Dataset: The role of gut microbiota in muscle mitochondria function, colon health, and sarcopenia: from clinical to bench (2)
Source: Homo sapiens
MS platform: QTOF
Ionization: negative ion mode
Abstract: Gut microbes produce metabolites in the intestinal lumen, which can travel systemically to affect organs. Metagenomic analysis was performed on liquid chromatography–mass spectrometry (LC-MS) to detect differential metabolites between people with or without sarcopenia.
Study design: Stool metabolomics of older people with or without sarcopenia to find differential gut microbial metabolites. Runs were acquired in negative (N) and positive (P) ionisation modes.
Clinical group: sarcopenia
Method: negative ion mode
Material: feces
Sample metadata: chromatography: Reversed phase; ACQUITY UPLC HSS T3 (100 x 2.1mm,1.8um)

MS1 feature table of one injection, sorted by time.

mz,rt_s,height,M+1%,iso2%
129.056,176,3.4e2,-,-
457.044,176,2.8e2,-,-
261.124,176,5.2e2,-,-
263.057,177,4.2e2,-,-
195.933,177,3.4e2,-,-
160.041,178,7.2e2,-,-
158.847,178,2.7e2,-,-
233.048,178,4.5e2,-,-
201.077,179,4.6e2,-,-
291.989,179,3.3e2,-,-
261.087,179,6.7e2,-,-
385.112,181,8.6e2,-,-
243.171,181,4.1e2,-,-
165.912,181,3.4e2,-,-
233.085,181,5.2e2,-,-
268.060,182,8.5e2,-,-
93.035,182,7.4e2,-,-
137.025,182,7.3e2,-,-
303.031,182,5.6e2,-,-
265.083,182,4.7e2,-,-
244.029,182,4.0e2,-,-
691.207,182,3.8e2,-,-
347.917,182,8.4e2,-,-
355.046,182,6.3e2,-,-
82.072,182,5.8e2,-,-
241.041,182,5.7e2,-,-
403.934,182,4.0e2,-,-
473.217,182,2.8e2,-,-
344.182,183,9.3e2,-,-
357.061,183,7.6e2,-,-
230.103,183,9.8e2,-,-
181.050,184,4.8e2,-,-
283.119,184,3.6e2,-,-
209.046,185,6.5e2,-,-
243.124,185,4.0e2,-,-
245.034,185,3.4e2,-,-
289.071,185,6.7e2,-,-
129.056,185,3.2e2,-,-
224.826,185,2.6e2,-,-
385.113,186,8.4e2,-,-
59.015,186,3.1e2,-,-
109.030,186,5.9e2,-,-
107.051,187,1.2e3,-,-
399.038,187,1.2e3,-,-
313.878,187,8.2e2,-,-
237.124,187,7.1e2,-,-
131.071,187,4.2e2,-,-
158.082,187,3.1e2,-,-
307.059,187,2.7e2,-,-
311.881,187,7.8e2,-,-
201.113,188,1.0e3,-,-
236.092,188,3.8e2,-,-
426.154,189,5.8e2,-,-
529.155,189,7.4e2,-,-
438.126,190,9.6e2,-,-
255.088,190,9.0e2,-,-
375.130,190,8.8e2,-,-
413.104,190,3.5e2,-,-
514.892,190,2.9e2,-,-
429.083,190,2.6e2,-,-
124.891,190,2.5e2,-,-
411.107,190,9.4e2,-,-
195.932,191,2.9e2,-,-
158.847,191,2.6e2,-,-
220.061,192,6.1e2,-,-
311.115,192,5.2e2,-,-
530.157,192,2.8e2,-,-
223.842,192,4.7e2,-,-
287.103,192,4.0e2,-,-
172.098,193,4.5e2,-,-
179.841,193,4.5e2,-,-
224.827,193,3.3e2,-,-
217.850,193,2.8e2,-,-
293.066,193,2.7e2,-,-
361.092,193,1.0e3,-,-
177.845,193,4.2e2,-,-
241.109,194,7.4e2,-,-
231.069,194,9.8e2,-,-
236.056,194,6.9e2,-,-
281.106,194,6.7e2,-,-
315.087,194,6.2e2,-,-
403.081,194,5.9e2,-,-
209.949,194,5.5e2,-,-
321.147,195,1.0e3,-,-
348.165,195,8.6e2,-,-
446.011,195,5.8e2,-,-
363.118,195,3.7e2,-,-
275.113,195,9.1e2,-,-
448.007,195,5.7e2,-,-
165.913,195,3.6e2,-,-
177.020,195,3.3e2,-,-
181.050,196,1.2e3,-,-
243.895,196,3.0e2,-,-
203.833,196,2.8e2,-,-
220.845,196,2.7e2,-,-
357.213,197,7.6e2,-,-
243.081,197,5.2e2,-,-
145.862,197,3.4e2,-,-
197.903,197,2.9e2,-,-
371.229,197,5.5e2,-,-
355.045,197,5.0e2,-,-
141.017,197,4.1e2,-,-
232.975,197,3.4e2,-,-
307.122,197,2.8e2,-,-
195.933,198,3.2e2,-,-
215.093,198,3.1e2,-,-
217.107,198,1.2e3,-,-
330.203,198,4.0e2,-,-
487.229,198,3.0e2,-,-
238.018,199,3.4e2,-,-
284.023,199,3.0e2,-,-
300.192,199,4.7e2,-,-
124.891,199,2.7e2,-,-
199.098,200,4.2e2,-,-
373.093,200,3.9e2,-,-
165.020,200,2.4e2,-,-
137.024,200,5.4e2,-,-
135.046,201,6.5e2,-,-
225.076,201,6.5e2,-,-
307.084,201,6.2e2,-,-
93.035,201,4.8e2,-,-
121.029,201,7.5e2,-,-
311.881,201,7.5e2,-,-
313.878,202,8.4e2,-,-
139.041,202,7.4e2,-,-
357.213,202,5.3e2,-,-
277.155,202,5.0e2,-,-
330.203,202,4.6e2,-,-
223.061,203,4.8e2,-,-
179.072,203,4.4e2,-,-
239.095,203,5.4e2,-,-
221.045,203,4.7e2,-,-
362.144,203,4.3e2,-,-
531.168,203,3.3e2,-,-
172.098,204,1.1e3,-,-
561.839,204,9.1e2,-,-
299.149,204,8.7e2,-,-
512.993,204,5.1e2,-,-
525.861,204,6.2e2,-,-
203.129,205,4.1e2,-,-
239.059,205,9.5e2,-,-
275.106,205,5.4e2,-,-
300.192,206,4.4e2,-,-
287.092,206,6.2e2,-,-
331.118,206,5.1e2,-,-
378.917,206,3.3e2,-,-
333.061,206,3.1e2,-,-
85.066,206,3.0e2,-,-
373.092,207,6.7e2,-,-
983.990,207,2.6e2,-,-
230.140,207,8.8e2,-,-
283.097,207,7.2e2,-,-
209.085,207,6.7e2,-,-
391.153,208,5.7e2,-,-
363.118,208,6.6e2,-,-
206.082,208,6.3e2,-,-
185.039,208,6.0e2,-,-
189.858,208,3.6e2,-,-
217.108,208,3.4e2,-,-
247.118,209,8.3e2,-,-
345.098,209,5.0e2,-,-
373.176,210,4.3e2,-,-
165.913,210,3.7e2,-,-
222.833,210,3.5e2,-,-
288.088,210,3.5e2,-,-
141.017,210,3.1e2,-,-
172.099,210,4.3e2,-,-
127.077,210,3.9e2,-,-
237.079,211,4.0e2,-,-
371.077,211,3.7e2,-,-
244.065,211,3.6e2,-,-
232.059,211,6.1e2,-,-
371.218,211,5.3e2,-,-
117.020,211,4.0e2,-,-
145.863,211,3.1e2,-,-
217.851,212,3.0e2,-,-
239.093,212,1.0e3,-,-
165.056,212,7.2e2,-,-
225.113,212,5.0e2,-,-
243.897,212,3.2e2,-,-
983.989,213,2.8e2,-,-
222.831,213,4.1e2,-,-
224.826,213,3.7e2,-,-
309.100,214,9.6e2,-,-
321.145,214,1.1e3,-,-
319.908,214,5.8e2,-,-
285.928,215,8.9e2,-,-
321.905,215,7.1e2,-,-
283.930,215,4.8e2,-,-
287.925,215,5.3e2,-,-
285.171,215,4.4e2,-,-
135.045,215,4.0e2,-,-
289.071,215,2.9e2,-,-
317.114,216,6.0e2,-,-
278.103,216,5.0e2,-,-
303.135,216,3.5e2,-,-
119.037,216,3.4e2,-,-
237.078,216,3.9e2,-,-
273.077,217,5.9e2,-,-
305.105,217,4.5e2,-,-
